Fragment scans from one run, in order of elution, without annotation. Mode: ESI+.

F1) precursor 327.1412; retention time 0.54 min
327.1421 : 100
318.8711 : 4
309.1314 : 9
207.0327 : 5
112.0872 : 5
89.0600 : 8
70.0655 : 7

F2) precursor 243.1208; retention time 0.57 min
243.1205 : 100
225.1101 : 5
148.0381 : 3
144.9952 : 4
113.0868 : 2
113.0514 : 2
109.0649 : 3
97.0648 : 3
95.0857 : 3
95.0492 : 3
83.0490 : 3
64.9193 : 3
53.0531 : 2
51.9157 : 2

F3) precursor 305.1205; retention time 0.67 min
305.1210 : 100
286.1313 : 5
259.1154 : 27
193.9644 : 4

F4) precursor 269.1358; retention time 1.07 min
269.1357 : 100
251.1261 : 5
251.0886 : 3
245.0101 : 5
237.0735 : 5
163.0379 : 3
141.9985 : 3
141.0917 : 4
109.0652 : 4
103.9151 : 3
93.0699 : 3
66.9556 : 3

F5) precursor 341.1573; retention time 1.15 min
341.1574 : 100
323.1474 : 14
222.1097 : 3
140.0970 : 2
53.0424 : 2

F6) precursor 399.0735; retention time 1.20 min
399.0752 : 35
245.0106 : 100
135.9490 : 5
113.0385 : 5

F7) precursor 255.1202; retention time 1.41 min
255.1203 : 100
237.1100 : 3
223.0947 : 4
213.0214 : 6
183.0105 : 4
181.0845 : 3
173.0323 : 2
170.1245 : 2
167.0163 : 3
150.8511 : 3

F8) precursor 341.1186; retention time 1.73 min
341.1186 : 100
323.1449 : 3
301.1260 : 3
263.1239 : 1
239.0884 : 2
151.0343 : 2
103.0394 : 2
89.0599 : 2
69.0389 : 1
59.0078 : 1

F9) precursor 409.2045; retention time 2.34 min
409.2059 : 100
392.2010 : 6
391.1942 : 95
278.1619 : 6

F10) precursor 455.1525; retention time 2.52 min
455.1522 : 100
436.2230 : 5
411.2380 : 1
120.1634 : 1
69.0339 : 1

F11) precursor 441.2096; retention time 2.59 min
123.0442 : 100
113.9575 : 64
99.8560 : 60
87.0445 : 71
81.0338 : 84

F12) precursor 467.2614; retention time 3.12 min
467.2615 : 100
449.2523 : 4
409.2191 : 3
367.4195 : 2
251.1276 : 2
184.0732 : 2
181.0502 : 3
167.0688 : 2
137.0598 : 2
104.1074 : 3
99.0443 : 2
97.0649 : 2
81.0697 : 2

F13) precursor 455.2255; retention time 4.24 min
455.2218 : 100
355.8808 : 6
165.0914 : 14
137.0956 : 7
131.0690 : 6
127.0755 : 8
125.0960 : 11
123.0805 : 11
121.0644 : 7
109.0649 : 13
107.0856 : 10
105.0697 : 12
105.0334 : 9
97.1012 : 12
95.0855 : 13
95.0492 : 7
93.0700 : 7
91.0544 : 7
89.0596 : 8
83.0493 : 8
81.0702 : 13
69.0338 : 7
67.9356 : 5
67.0545 : 8
59.0495 : 6
56.0209 : 5

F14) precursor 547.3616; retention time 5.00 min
547.3557 : 100
145.1010 : 7
137.0962 : 7
135.0804 : 10
133.0859 : 10
131.0857 : 6
125.0959 : 12
123.0801 : 7
109.1016 : 11
107.0856 : 7
99.0443 : 6
95.0855 : 8
93.0698 : 7
91.0536 : 7
89.0597 : 15
71.0856 : 5
62.0632 : 6
59.0497 : 5
55.0548 : 5

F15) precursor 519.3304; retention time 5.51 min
447.3513 : 51
391.3397 : 50
323.3127 : 42
163.0758 : 68
143.1062 : 40
139.1122 : 45
135.1169 : 38
133.1011 : 59
133.0859 : 48
131.0850 : 42
125.0963 : 78
123.0805 : 62
123.0419 : 61
119.0855 : 92
109.1013 : 65
109.0655 : 41
107.0859 : 100
105.0335 : 57
101.0600 : 52
97.1014 : 54
95.0856 : 57
93.0698 : 54
89.0598 : 70
88.0400 : 36
83.0857 : 63
83.0491 : 38
81.0702 : 97
71.0858 : 52
69.0702 : 49
58.9112 : 40
55.0548 : 36
51.0185 : 31

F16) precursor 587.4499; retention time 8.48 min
587.4532 : 100
516.1094 : 8
354.8055 : 7
199.0644 : 6
197.0080 : 10
186.7902 : 7
178.9977 : 8
133.0859 : 11
95.0857 : 14
89.0595 : 6
85.1010 : 9
71.0861 : 8
57.0703 : 15

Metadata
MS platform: Q Exactive
Method: C18 RP-UHPLC Q Exactive positive
Run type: blank
Title: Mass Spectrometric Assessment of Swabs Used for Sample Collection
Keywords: Swab, metabolomics, GNPS, feces
